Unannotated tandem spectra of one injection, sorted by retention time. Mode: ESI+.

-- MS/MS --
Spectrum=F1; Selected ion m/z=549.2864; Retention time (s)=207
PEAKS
195.035=0.069
217.017=0.326
238.999=1.000
257.005=0.037
349.238=0.093
355.259=0.490
431.247=0.061
447.213=0.028
489.278=0.075
549.283=0.843

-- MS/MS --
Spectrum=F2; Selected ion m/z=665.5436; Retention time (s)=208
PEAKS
355.257=1.000
656.905=0.023
665.536=0.117

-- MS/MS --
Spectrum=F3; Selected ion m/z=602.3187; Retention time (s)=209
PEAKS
116.968=0.096
134.977=0.027
136.043=0.028
195.036=1.000
232.985=0.054
408.295=0.197
514.317=0.034
543.273=0.369
544.287=0.048
602.314=0.264

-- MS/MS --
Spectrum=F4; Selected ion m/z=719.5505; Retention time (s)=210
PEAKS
184.074=0.118
335.226=0.041
349.243=1.000
350.252=0.039
367.251=0.123
409.267=0.091
525.373=0.040
615.263=0.116
659.525=0.903
719.550=0.520

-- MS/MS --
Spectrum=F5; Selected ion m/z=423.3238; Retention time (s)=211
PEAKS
59.064=0.015
133.079=0.029
149.022=0.039
195.033=0.053
279.154=0.032
364.216=0.115
365.353=0.116
405.280=0.077
405.374=0.064
423.321=1.000

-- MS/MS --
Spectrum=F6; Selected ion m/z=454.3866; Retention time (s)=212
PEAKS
100.112=0.093
149.024=0.633
259.071=0.120
353.233=0.105
413.254=0.404
413.271=0.536
419.266=0.115
437.227=0.156
437.347=0.468
454.390=1.000

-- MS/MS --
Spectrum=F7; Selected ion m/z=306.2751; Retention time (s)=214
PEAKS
73.031=0.063
113.061=1.000
114.062=0.050
115.066=0.100
195.043=0.065
219.179=0.041
289.136=0.219
289.199=0.047
289.275=0.095
306.275=0.838

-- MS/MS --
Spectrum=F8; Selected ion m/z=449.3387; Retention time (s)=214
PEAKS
59.062=0.512
116.969=0.256
131.049=0.037
195.033=0.194
255.004=0.154
368.339=0.062
407.289=0.043
414.308=0.342
431.025=0.133
449.336=1.000

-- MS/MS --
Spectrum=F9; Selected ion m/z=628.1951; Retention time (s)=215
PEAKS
223.065=0.265
267.002=0.144
281.052=0.174
297.082=0.157
341.019=0.137
355.069=0.776
371.102=1.000
429.080=0.118
445.121=0.255
628.192=0.655

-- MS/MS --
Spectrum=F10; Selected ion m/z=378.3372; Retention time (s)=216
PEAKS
100.111=0.065
201.049=0.154
256.957=0.073
257.965=0.116
269.278=0.050
279.092=0.684
298.995=0.033
343.312=0.264
361.312=0.236
378.338=1.000

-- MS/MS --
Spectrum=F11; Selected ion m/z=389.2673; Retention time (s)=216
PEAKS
116.968=0.281
134.978=0.040
149.023=0.048
195.036=1.000
371.054=0.190

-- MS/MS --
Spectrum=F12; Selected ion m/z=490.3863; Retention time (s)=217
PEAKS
100.113=0.915
116.968=0.075
149.021=0.055
195.035=0.144
296.326=0.065
405.284=0.057
417.213=0.107
431.238=0.058
473.282=0.163
490.391=1.000

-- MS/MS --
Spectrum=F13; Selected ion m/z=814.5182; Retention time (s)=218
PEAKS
184.072=0.041
339.286=0.024
393.300=0.016
637.487=0.042
655.494=0.062
673.504=0.114
778.500=0.034
778.535=0.022
796.525=0.172
814.520=1.000

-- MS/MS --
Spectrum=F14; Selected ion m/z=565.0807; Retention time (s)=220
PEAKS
116.967=0.035
195.036=0.237
256.301=0.032
268.949=0.029
310.998=0.049
329.008=0.113
353.043=0.040
371.054=1.000
565.079=0.084

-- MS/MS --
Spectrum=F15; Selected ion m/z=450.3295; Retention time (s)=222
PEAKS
116.968=0.157
195.036=1.000
256.300=0.344
390.233=0.057
450.331=0.189

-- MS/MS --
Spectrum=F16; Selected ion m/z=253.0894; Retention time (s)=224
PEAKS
59.063=0.420
88.938=0.022
114.954=0.028
116.968=0.680
134.978=0.061
152.989=0.027
195.036=1.000
253.089=0.108

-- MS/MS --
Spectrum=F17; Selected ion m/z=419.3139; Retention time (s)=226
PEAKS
71.089=0.062
149.023=0.212
275.158=0.069
314.983=0.102
332.997=0.058
359.279=0.108
384.341=0.094
401.346=0.076
402.349=0.071
419.315=1.000

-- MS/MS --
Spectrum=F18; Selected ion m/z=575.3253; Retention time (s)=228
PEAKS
195.037=0.064
217.019=1.000
380.080=0.022
381.297=0.119
381.316=0.055
515.237=0.026
575.327=0.384

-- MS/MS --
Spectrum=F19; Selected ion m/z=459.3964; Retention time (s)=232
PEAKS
59.063=0.871
195.041=0.128
338.970=0.134
349.238=1.000
362.339=0.180
371.181=0.261
403.218=0.194
423.284=0.219
442.264=0.244
459.393=0.996

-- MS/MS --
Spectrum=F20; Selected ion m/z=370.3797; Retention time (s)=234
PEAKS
59.062=1.000
59.087=0.022
100.111=0.055
129.077=0.028
311.299=0.221
312.323=0.216
353.309=0.024
353.329=0.035
353.340=0.023

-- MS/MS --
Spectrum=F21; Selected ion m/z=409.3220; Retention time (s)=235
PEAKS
149.023=0.222
150.027=0.170
167.036=0.043
195.034=0.070
215.131=0.041
307.986=0.049
310.313=0.039
392.286=0.185
392.311=0.033
409.320=1.000

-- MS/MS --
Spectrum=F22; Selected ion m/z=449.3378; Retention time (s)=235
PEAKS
59.062=1.000
116.969=0.228
195.034=0.108
253.094=0.053
255.003=0.283
356.064=0.063
389.238=0.066
389.255=0.099
431.022=0.196
449.336=0.680

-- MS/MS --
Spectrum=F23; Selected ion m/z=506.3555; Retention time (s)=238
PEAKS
116.967=0.152
165.091=0.032
195.035=1.000
237.081=0.033
312.321=0.022
312.332=0.021
312.366=0.036
489.299=0.032
506.352=0.268

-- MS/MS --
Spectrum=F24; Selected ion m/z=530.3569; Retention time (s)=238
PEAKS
116.967=0.120
134.980=0.025
195.036=1.000
495.399=0.038
530.362=0.133

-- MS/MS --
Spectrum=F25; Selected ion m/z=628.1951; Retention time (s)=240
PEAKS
223.063=0.253
266.999=0.186
281.050=0.198
297.080=0.084
341.018=0.173
355.070=0.938
371.101=1.000
429.089=0.144
445.121=0.306
628.192=0.544

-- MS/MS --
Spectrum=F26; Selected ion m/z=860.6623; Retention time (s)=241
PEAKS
133.085=0.014
184.073=0.056
265.162=0.010
504.350=0.010
506.357=0.009
799.613=0.010
842.489=0.011
842.589=0.125
843.640=0.094
860.665=1.000

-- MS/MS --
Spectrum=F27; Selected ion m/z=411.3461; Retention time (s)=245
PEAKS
149.025=0.701
150.028=0.776
151.029=0.647
152.032=0.360
217.018=0.927
264.176=0.158
282.167=0.130
301.290=0.135
319.304=0.160
394.292=1.000

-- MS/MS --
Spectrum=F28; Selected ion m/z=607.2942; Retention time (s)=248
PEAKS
217.017=0.541
301.143=0.035
413.267=1.000
607.296=0.381

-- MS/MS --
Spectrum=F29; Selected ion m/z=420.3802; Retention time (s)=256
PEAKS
268.977=0.024
313.008=0.067
325.042=0.095
349.227=0.026
350.343=1.000
360.358=0.029
367.336=0.039
385.346=0.200
403.349=0.255
420.384=0.738

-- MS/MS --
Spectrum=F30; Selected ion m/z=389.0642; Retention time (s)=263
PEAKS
116.968=0.308
134.979=0.045
195.036=1.000
371.055=0.190
389.066=0.066

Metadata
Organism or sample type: Homo sapiens
Strain: Huh-7
Method: positive mode QTOF
Material: cultured liver cells
Dataset: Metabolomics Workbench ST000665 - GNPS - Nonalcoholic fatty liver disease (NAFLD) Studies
